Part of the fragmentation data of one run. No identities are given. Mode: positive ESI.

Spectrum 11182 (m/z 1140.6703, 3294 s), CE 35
m/e:
1011.583,1081.559,1082.556,1112.592,1121.616,1122.592
rel. int.:
34,684,999,30,273,390

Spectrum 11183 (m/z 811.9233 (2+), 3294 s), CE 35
m/e:
308.179,533.339,666.160,666.942,672.163,680.350,681.038,722.790,723.554,728.214,728.873,736.794,737.513,788.980,794.215,802.615,995.390,996.383,1066.470,1067.481,1164.447,1165.480,1166.506,1167.541,1221.624,1222.546,1223.498
rel. int.:
30,34,54,109,35,367,347,91,98,35,42,518,999,253,131,60,31,37,46,52,48,115,187,43,47,58,71

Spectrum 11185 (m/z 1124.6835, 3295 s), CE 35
m/e:
995.586,1038.607,1065.669,1066.598,1067.688,1096.671,1105.796,1106.658
rel. int.:
66,36,322,999,38,32,65,249

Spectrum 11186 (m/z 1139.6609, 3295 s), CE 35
m/e:
1010.435,1081.535,1082.503,1121.570
rel. int.:
50,999,42,356

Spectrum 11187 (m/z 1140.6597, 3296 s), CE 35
m/e:
1010.484,1011.632,1081.561,1082.586,1112.639,1121.639,1122.590
rel. int.:
42,40,999,931,31,371,386

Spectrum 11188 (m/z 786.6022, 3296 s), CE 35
m/e:
271.079,315.949,395.238,504.523,521.741,522.388,524.314,553.583,554.356,575.645,615.328,645.243,650.444,655.335,723.955,739.575,740.622,757.569,758.480,768.548,780.947
rel. int.:
36,40,40,171,48,38,44,999,168,43,34,62,32,34,44,107,379,36,42,424,68

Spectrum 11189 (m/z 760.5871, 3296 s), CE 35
m/e:
267.116,280.970,352.907,364.237,385.205,400.843,420.919,478.695,479.377,496.222,498.238,502.521,503.468,504.261,547.271,559.212,577.463,580.214,604.395,615.624,616.793,617.763,619.069,631.268,701.259,701.871,724.979,742.329
rel. int.:
152,129,156,375,185,154,158,396,210,320,187,166,253,519,304,169,238,188,172,197,383,288,458,206,202,185,337,999

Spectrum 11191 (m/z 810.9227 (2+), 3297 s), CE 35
m/e:
308.196,456.176,665.964,666.948,671.085,680.046,680.923,722.622,723.526,727.781,736.304,736.990,788.085,788.945,793.150,794.069,801.513,994.347,995.523,1065.466,1066.554,1164.439,1165.486,1221.496,1222.556
rel. int.:
37,38,212,46,35,789,67,292,36,62,999,952,339,65,95,57,64,56,39,118,46,286,176,138,56

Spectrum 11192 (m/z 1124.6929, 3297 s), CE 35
m/e:
995.591,1038.632,1066.030,1066.656,1067.555,1096.533,1106.572
rel. int.:
78,45,303,999,34,44,338

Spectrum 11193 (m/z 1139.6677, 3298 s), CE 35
m/e:
1010.597,1081.529,1121.574
rel. int.:
44,999,395

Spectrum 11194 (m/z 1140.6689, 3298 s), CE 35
m/e:
1011.495,1054.539,1081.995,1082.624,1112.586,1122.521
rel. int.:
71,42,572,999,44,593

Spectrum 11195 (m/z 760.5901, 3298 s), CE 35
m/e:
319.342,326.022,353.289,443.813,455.132,479.733,480.545,494.343,496.412,504.374,522.411,547.165,553.749,558.330,559.180,572.542,586.314,603.279,605.594,608.802,616.220,643.224,700.470,717.594,724.633,729.314,732.449,751.287
rel. int.:
348,244,379,359,292,522,522,371,588,779,263,570,999,253,546,298,209,491,299,221,502,341,265,483,268,486,259,541

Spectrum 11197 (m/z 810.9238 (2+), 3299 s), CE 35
m/e:
666.065,679.829,680.523,722.353,723.148,727.592,736.549,737.414,787.872,788.645,793.113,793.912,801.782,994.411,1065.368,1164.500,1165.553,1221.431,1222.542
rel. int.:
140,324,248,91,65,57,999,76,108,90,77,38,47,32,52,178,112,79,47

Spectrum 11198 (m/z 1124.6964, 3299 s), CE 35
m/e:
994.932,995.698,1038.616,1065.652,1066.605,1067.542,1096.658,1105.770,1106.662
rel. int.:
39,61,41,333,999,42,34,71,262

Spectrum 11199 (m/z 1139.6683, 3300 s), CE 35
m/e:
1010.456,1053.498,1081.491,1082.536,1121.604
rel. int.:
39,37,999,44,391

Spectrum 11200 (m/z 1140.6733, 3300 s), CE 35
m/e:
1011.530,1081.563,1082.556,1121.686,1122.583
rel. int.:
36,393,999,160,390

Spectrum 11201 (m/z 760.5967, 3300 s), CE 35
m/e:
281.285,309.131,322.382,347.964,377.276,381.132,397.080,402.257,437.402,457.470,504.387,543.443,547.230,549.143,553.788,589.701,617.743,619.475,657.413,662.573,666.362,667.030,668.092,696.393,715.984,718.620,729.202,755.630
rel. int.:
189,164,171,289,170,164,218,179,251,156,753,223,999,303,441,227,305,285,176,429,341,322,166,159,341,179,598,303

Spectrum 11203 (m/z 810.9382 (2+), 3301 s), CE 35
m/e:
308.304,439.181,456.225,538.383,666.091,666.917,680.069,680.942,722.356,723.071,727.636,736.282,736.991,788.074,788.875,793.201,794.078,801.696,994.320,995.347,1065.477,1066.500,1164.469,1165.482,1221.555,1222.553
rel. int.:
32,33,44,34,257,35,843,106,128,102,104,999,833,301,49,151,69,44,75,46,117,53,300,191,100,90

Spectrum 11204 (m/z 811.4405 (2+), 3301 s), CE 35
m/e:
666.206,666.893,680.397,722.918,728.156,736.803,737.488,788.582,793.643,794.593,801.829,995.516,1065.451,1066.462,1164.518,1165.570,1166.579,1221.494,1222.533
rel. int.:
156,37,618,173,54,999,378,271,88,35,42,41,41,78,96,182,63,37,88

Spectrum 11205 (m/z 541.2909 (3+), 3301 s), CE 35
m/e:
491.292,497.937,509.700,525.930,680.133,736.566,737.405
rel. int.:
149,41,93,33,41,999,66

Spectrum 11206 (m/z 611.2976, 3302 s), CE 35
m/e:
195.125,196.075,197.042,236.122,237.243,365.176,366.227,367.337,368.228,369.350,370.348,397.223,398.215,399.222,436.216,437.221,438.233,448.240,449.243,450.236,579.241,593.307,594.384
rel. int.:
135,74,43,74,58,70,92,95,49,98,83,338,703,859,50,94,113,166,642,999,453,46,57

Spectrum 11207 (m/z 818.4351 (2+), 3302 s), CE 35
m/e:
308.273,472.241,571.247,642.390,665.807,680.010,687.936,722.757,727.387,736.313,736.974,743.749,744.615,769.354,777.808,778.434,786.592,800.790,801.590,808.436,994.492,1065.448,1066.583,1164.522,1165.517,1221.552,1222.725,1358.664
rel. int.:
40,83,74,53,115,569,127,127,53,530,282,63,145,43,391,146,999,126,121,92,147,258,90,438,174,181,42,85

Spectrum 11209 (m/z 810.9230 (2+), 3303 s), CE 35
m/e:
666.012,680.020,681.024,722.553,727.681,736.555,737.459,788.089,793.240,801.622,994.299,1065.425,1066.381,1164.502,1165.566,1221.505,1222.580
rel. int.:
134,552,39,140,42,999,79,202,103,34,42,53,42,185,102,70,44

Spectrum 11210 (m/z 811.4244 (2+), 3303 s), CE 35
m/e:
666.223,667.059,680.406,681.481,722.930,727.774,728.610,736.785,737.530,788.448,793.750,802.187,995.455,1065.420,1066.451,1164.529,1165.566,1166.482,1221.530,1222.558
rel. int.:
161,55,646,36,175,49,43,999,349,275,95,48,47,58,96,86,204,61,30,73

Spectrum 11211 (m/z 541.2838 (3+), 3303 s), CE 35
m/e:
491.314,509.640,680.051,736.546
rel. int.:
129,97,58,999

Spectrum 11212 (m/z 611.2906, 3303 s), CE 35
m/e:
195.056,196.055,197.030,236.214,365.276,366.197,367.315,369.267,370.244,397.291,398.273,399.198,436.293,437.171,438.254,448.170,449.208,450.214,578.672,579.332,593.371
rel. int.:
110,96,55,40,37,97,135,91,51,293,527,841,74,79,93,154,669,999,72,414,45

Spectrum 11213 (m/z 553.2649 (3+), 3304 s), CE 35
m/e:
425.914,451.476,457.103,467.941,481.174,489.842,527.833,529.501,532.077,533.432,538.528,541.572,542.321,575.461,621.707,622.480,630.495,632.017,676.266,676.917,680.505,681.555,690.250,691.024,701.602,733.068,747.031,821.032
rel. int.:
303,176,309,182,181,145,231,184,183,350,253,354,295,525,231,164,178,751,212,401,129,282,999,839,338,514,244,156

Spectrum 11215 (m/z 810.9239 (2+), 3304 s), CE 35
m/e:
308.241,456.133,666.039,670.981,680.066,680.971,722.604,727.389,728.112,736.315,736.975,788.045,788.930,792.772,793.530,801.875,994.398,995.391,1065.446,1066.479,1164.479,1165.535,1166.509,1221.483,1222.512,1223.570
rel. int.:
41,40,278,36,959,115,228,37,62,959,999,312,39,73,143,37,76,49,147,56,345,153,48,115,75,30

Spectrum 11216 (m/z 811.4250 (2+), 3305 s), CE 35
m/e:
308.300,666.256,667.114,679.909,680.550,681.426,723.017,727.784,728.500,736.821,737.526,788.506,793.817,794.462,801.920,995.479,1065.431,1066.448,1164.479,1165.471,1166.481,1222.588,1223.459
rel. int.:
31,142,45,157,519,40,161,38,49,999,258,272,55,31,37,45,41,87,71,195,72,103,41

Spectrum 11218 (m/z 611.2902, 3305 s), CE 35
m/e:
195.053,196.152,197.105,236.171,237.170,365.281,366.197,367.261,368.112,369.264,370.232,397.227,398.233,399.234,436.341,437.300,438.270,448.157,449.201,450.202,562.415,579.205,593.232
rel. int.:
135,83,46,69,63,39,124,110,49,74,81,354,607,820,42,76,147,170,583,999,35,405,58

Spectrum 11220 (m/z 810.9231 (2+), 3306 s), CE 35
m/e:
308.231,456.181,538.357,666.047,679.885,680.489,722.545,723.526,728.168,736.342,736.955,788.086,789.019,793.141,793.860,801.652,994.435,995.562,1065.473,1066.472,1164.496,1165.561,1221.476,1222.531
rel. int.:
46,36,41,241,676,459,252,32,49,999,921,369,36,102,62,56,98,30,154,88,344,188,128,97

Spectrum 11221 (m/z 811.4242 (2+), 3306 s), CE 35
m/e:
666.216,666.902,680.236,680.997,722.851,723.609,728.070,736.943,737.880,788.548,793.619,802.084,995.490,1065.427,1066.376,1164.530,1165.532,1166.519,1221.575,1222.537,1223.491
rel. int.:
96,35,366,102,105,32,56,999,51,188,87,35,34,33,63,59,143,57,32,64,30

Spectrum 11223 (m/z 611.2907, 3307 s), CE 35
m/e:
195.005,196.187,197.213,236.063,237.180,366.381,367.306,368.424,369.263,370.197,397.224,398.275,399.263,436.280,437.226,438.196,448.311,449.221,450.200,562.191,578.664,579.289,593.264,594.155
rel. int.:
108,76,36,58,47,69,101,60,80,88,312,591,902,70,73,103,165,624,999,34,67,408,75,61

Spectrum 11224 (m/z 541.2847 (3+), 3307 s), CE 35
m/e:
491.370,498.018,509.697,525.589,680.013,736.537,737.451
rel. int.:
117,56,72,76,52,999,65

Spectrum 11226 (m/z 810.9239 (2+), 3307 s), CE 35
m/e:
308.185,439.245,666.068,679.874,680.482,722.617,727.619,736.308,736.941,788.027,789.011,793.224,794.015,801.629,994.399,995.368,1065.404,1066.385,1164.531,1165.542,1166.607,1221.509,1222.594
rel. int.:
34,38,285,552,325,210,71,999,801,308,60,129,45,72,66,36,136,60,292,186,31,115,101

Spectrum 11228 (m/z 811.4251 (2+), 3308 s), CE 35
m/e:
666.224,680.213,681.025,722.797,723.497,727.926,736.294,736.973,737.895,788.353,789.049,793.254,794.059,802.149,1065.297,1066.417,1164.577,1165.575,1166.554,1221.675,1222.586
rel. int.:
126,456,139,99,38,42,145,999,56,163,91,48,75,42,51,64,83,174,47,34,67

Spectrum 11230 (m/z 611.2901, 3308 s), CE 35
m/e:
194.971,196.058,236.171,237.277,365.194,366.260,367.327,368.157,369.263,370.194,397.219,398.246,399.242,436.276,437.240,438.291,448.278,449.262,450.268,578.677,579.404,593.205,594.312
rel. int.:
131,91,51,59,71,66,119,51,61,71,287,564,789,43,58,135,198,636,999,61,422,44,34

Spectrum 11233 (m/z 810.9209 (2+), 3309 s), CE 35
m/e:
308.206,538.158,666.069,666.889,679.822,680.426,722.377,723.067,727.294,728.148,736.291,736.972,787.794,788.451,789.103,792.840,793.458,801.571,994.401,1065.428,1066.568,1164.479,1165.490,1166.547,1221.483,1222.586
rel. int.:
41,45,204,55,620,435,137,100,30,77,999,865,159,176,39,49,141,61,57,155,45,272,162,42,98,61

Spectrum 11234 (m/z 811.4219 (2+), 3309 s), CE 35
m/e:
666.179,667.046,680.193,680.937,722.832,723.556,728.222,736.742,737.417,738.084,788.372,788.986,793.344,794.170,802.052,994.414,995.566,1065.420,1066.486,1164.665,1165.577,1166.680,1221.496,1222.590,1223.641
rel. int.:
194,52,498,207,192,53,64,999,353,46,223,78,77,71,53,33,54,64,90,107,190,49,39,105,40

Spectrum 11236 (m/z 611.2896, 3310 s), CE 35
m/e:
195.009,196.113,197.158,236.165,237.259,365.217,366.312,367.300,368.392,369.192,370.241,397.275,398.328,399.272,436.190,437.142,438.206,448.240,449.196,450.195,579.216,593.317,594.336
rel. int.:
148,90,44,41,67,51,80,139,61,70,90,336,627,830,51,105,126,178,659,999,487,44,49

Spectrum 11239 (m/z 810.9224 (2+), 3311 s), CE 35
m/e:
308.329,666.003,680.002,680.916,722.536,727.717,736.535,737.411,788.076,792.813,793.656,994.382,1065.454,1164.494,1165.621,1221.532,1222.680
rel. int.:
35,125,438,58,95,37,999,142,201,43,58,56,81,158,73,75,42

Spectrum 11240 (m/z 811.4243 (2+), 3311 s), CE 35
m/e:
308.152,666.236,680.196,680.950,722.844,723.596,728.042,736.758,737.381,738.006,788.285,789.044,793.708,794.535,802.047,995.513,1065.515,1066.541,1164.578,1165.529,1166.489,1222.564
rel. int.:
31,137,458,231,128,42,50,999,279,49,184,84,86,51,40,36,43,61,90,190,64,85

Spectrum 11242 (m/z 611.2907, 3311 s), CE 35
m/e:
195.130,196.212,236.167,237.099,365.343,366.235,367.264,368.200,369.218,370.264,397.208,398.237,399.232,436.245,437.215,438.287,448.232,449.247,450.225,579.222,593.368,594.342
rel. int.:
157,92,56,65,42,83,119,48,60,94,349,618,860,49,96,96,170,557,999,453,51,48

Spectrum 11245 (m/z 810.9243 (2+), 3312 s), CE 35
m/e:
308.326,456.253,666.055,671.511,679.821,680.449,682.387,722.384,723.091,727.635,736.293,736.955,788.055,788.983,793.036,793.976,994.391,995.355,1065.418,1066.476,1164.509,1165.525,1166.456,1221.517,1222.626
rel. int.:
36,49,198,36,457,400,41,125,127,84,999,822,275,51,122,64,83,32,131,53,269,140,36,116,83

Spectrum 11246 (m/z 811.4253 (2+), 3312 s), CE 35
m/e:
666.166,680.338,681.442,723.101,728.123,736.799,737.456,788.498,793.254,794.045,802.144,1065.353,1066.493,1164.547,1165.510,1166.435,1222.541
rel. int.:
143,627,60,146,64,999,336,196,57,77,68,36,79,110,180,52,83

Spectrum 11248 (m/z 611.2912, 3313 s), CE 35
m/e:
195.064,196.072,236.223,237.238,365.264,366.238,367.250,368.178,369.224,370.234,397.219,398.224,399.203,436.406,437.376,438.212,448.261,449.262,450.321,578.579,579.294,593.266,594.298
rel. int.:
119,102,58,49,37,88,135,41,71,83,311,569,832,50,92,106,204,586,999,31,399,38,44

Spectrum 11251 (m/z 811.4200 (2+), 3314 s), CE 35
m/e:
666.573,679.983,680.634,722.795,723.559,728.081,736.776,737.486,788.257,788.980,793.615,794.439,802.163,995.397,1066.493,1164.441,1165.470,1166.586,1222.485
rel. int.:
142,268,473,112,72,80,999,356,154,104,75,41,67,30,95,75,215,52,102

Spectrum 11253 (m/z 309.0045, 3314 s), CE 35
m/e:
174.936,175.972,202.007,203.011,209.057,210.039,244.025,245.034,246.114,265.945,266.934,280.109,281.000
rel. int.:
42,52,114,212,98,107,105,933,141,131,340,131,999

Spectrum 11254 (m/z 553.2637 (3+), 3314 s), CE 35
m/e:
425.924,451.340,457.019,460.471,468.174,473.779,481.264,489.940,527.522,529.459,532.130,533.436,538.418,541.875,575.469,621.727,622.571,623.532,632.015,676.465,677.427,681.706,682.560,690.538,691.460,701.566,733.031,746.989
rel. int.:
170,151,115,103,118,100,140,83,93,118,141,164,213,412,330,134,143,88,463,292,81,139,106,999,112,241,216,139

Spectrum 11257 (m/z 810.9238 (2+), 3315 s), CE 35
m/e:
308.254,456.262,538.407,666.024,671.188,680.067,681.023,722.602,727.363,727.965,736.283,736.951,788.062,788.879,793.327,794.136,801.532,994.441,995.415,1065.546,1066.593,1136.532,1164.473,1165.548,1166.568,1221.493,1222.430
rel. int.:
46,33,30,264,39,902,98,230,30,50,999,800,301,40,154,42,44,86,39,114,39,31,293,172,32,88,81

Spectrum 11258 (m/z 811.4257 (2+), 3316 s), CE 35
m/e:
666.193,666.958,680.230,680.954,723.005,728.007,736.818,737.475,788.436,793.795,994.474,995.464,1065.425,1066.411,1164.473,1165.534,1166.517,1221.519,1222.544
rel. int.:
116,68,598,140,168,80,999,372,236,129,40,38,64,68,95,151,38,38,86

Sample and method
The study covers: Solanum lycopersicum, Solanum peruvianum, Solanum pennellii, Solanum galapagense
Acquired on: LTQ-FT (Thermo Fisher Scientific)
Sample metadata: cultivar: Micro-Tom; tissue: fruit; organism: Solanum lycopersicum
Project: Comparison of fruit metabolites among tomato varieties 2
